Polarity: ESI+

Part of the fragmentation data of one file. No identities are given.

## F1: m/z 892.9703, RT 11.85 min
strong (>30%): 204.086 327.087 366.132 548.533 701.367 802.944 854.246 854.311 883.965
medium (5-30%): 310.007 355.075 389.974 462.212 542.172 659.038 695.362 890.638

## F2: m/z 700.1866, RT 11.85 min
strong (>30%): 655.165 700.179
weak (<5%): 269.066 361.893 638.104 683.187 697.954

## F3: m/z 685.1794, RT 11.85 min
strong (>30%): 685.179
medium (5-30%): 163.058 280.094 342.016 356.075 429.086 430.095
weak (<5%): 104.104 163.045 221.083 222.083 325.107 341.024 343.102

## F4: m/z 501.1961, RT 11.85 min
strong (>30%): 501.190
medium (5-30%): 146.992 159.026 363.122 365.108

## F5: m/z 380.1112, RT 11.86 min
strong (>30%): 218.069 305.085 380.116
medium (5-30%): 46.065 87.040 98.981 210.017 305.071 335.087 363.087

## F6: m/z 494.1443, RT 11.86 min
strong (>30%): 494.146
medium (5-30%): 332.094
weak (<5%): 347.081 347.094 434.125 492.588

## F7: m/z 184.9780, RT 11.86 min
strong (>30%): 44.053 55.055 60.058 69.069 77.036 81.032 83.049 97.064 101.008 123.074 132.077 157.109

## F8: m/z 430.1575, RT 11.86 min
strong (>30%): 430.164
weak (<5%): 123.082 171.103 260.157 275.105 292.129 313.173 341.014 386.218 413.338

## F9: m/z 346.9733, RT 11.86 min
strong (>30%): 98.978 98.981 181.062 184.977
medium (5-30%): 116.070 129.062 174.993 181.043 303.073

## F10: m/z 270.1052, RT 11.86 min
strong (>30%): 124.086
medium (5-30%): 70.068 95.061 109.070 122.068 127.089 139.040 152.071 170.086 190.086 206.086
weak (<5%): 67.059 85.029 176.077

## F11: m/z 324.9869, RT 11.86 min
strong (>30%): 46.068 85.029 115.040 184.980
medium (5-30%): 59.057 79.056 99.030 125.982 137.136 149.016 156.983 181.970 221.033

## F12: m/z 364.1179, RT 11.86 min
strong (>30%): 163.069 275.068 305.081 364.117
medium (5-30%): 158.052 192.031 289.070 333.128

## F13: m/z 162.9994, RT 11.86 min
strong (>30%): 45.033
medium (5-30%): 41.038 57.069
weak (<5%): 42.033 55.052 55.055 77.038 80.048 83.059 106.063

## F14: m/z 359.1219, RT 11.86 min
strong (>30%): 342.106 359.117
medium (5-30%): 135.078 176.074 195.027 230.048 314.157

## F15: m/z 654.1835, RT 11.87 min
strong (>30%): 312.006 390.030 566.200 624.147

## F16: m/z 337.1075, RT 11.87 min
strong (>30%): 59.059 154.084 182.082 337.108
medium (5-30%): 42.036 78.983 114.094 127.038 148.062 165.081 279.081 292.140

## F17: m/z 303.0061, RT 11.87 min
strong (>30%): 184.978
medium (5-30%): 59.058
weak (<5%): 88.080 97.048 116.076 162.985 166.965 179.982 193.127 215.970 240.070 287.134

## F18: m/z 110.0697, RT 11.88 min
strong (>30%): 56.047 66.030 83.060
medium (5-30%): 81.043 82.051 93.041
weak (<5%): 54.031 69.042

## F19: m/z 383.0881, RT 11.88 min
strong (>30%): 40.960
medium (5-30%): 107.086 177.029 184.015 311.167 337.095

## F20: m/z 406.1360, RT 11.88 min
strong (>30%): 365.107
medium (5-30%): 203.047 226.063 244.069
weak (<5%): 145.059 170.022 223.066 266.082 286.119 318.140 362.167

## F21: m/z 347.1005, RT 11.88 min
strong (>30%): 181.058 215.047
medium (5-30%): 83.056 98.986 181.048 184.982 187.052 213.040
weak (<5%): 213.034 227.046 272.065 294.217

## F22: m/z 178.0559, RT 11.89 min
strong (>30%): 106.038 117.040 148.091

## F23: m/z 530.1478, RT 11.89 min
strong (>30%): 188.036 365.105
weak (<5%): 59.062 124.030 124.033 163.135 342.138 363.986 392.761 485.080

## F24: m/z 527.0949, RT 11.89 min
strong (>30%): 184.983 268.077
medium (5-30%): 147.056 365.102 380.137 397.123 407.049
weak (<5%): 70.066 212.064 231.047 261.097 283.173 327.204 343.031 407.020 475.228

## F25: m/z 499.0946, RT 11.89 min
strong (>30%): 261.031 379.052
medium (5-30%): 115.053 179.049 236.035 303.049 323.169 361.049 422.085

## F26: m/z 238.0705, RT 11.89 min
strong (>30%): 104.107
medium (5-30%): 60.079 73.029 86.094 122.072 125.073 128.038 132.099 220.125
weak (<5%): 86.023 110.057 122.065 136.062

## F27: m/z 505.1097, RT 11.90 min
strong (>30%): 162.999 365.105
medium (5-30%): 267.047
weak (<5%): 147.001 365.070 385.049

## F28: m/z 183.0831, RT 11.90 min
strong (>30%): 53.040 56.966 68.051 69.057 77.041 82.052 95.023 95.085 98.984 119.061

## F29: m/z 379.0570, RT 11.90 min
strong (>30%): 190.092 205.070 239.028 245.062 361.048 367.129

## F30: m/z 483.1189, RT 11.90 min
strong (>30%): 87.048 137.093 432.150
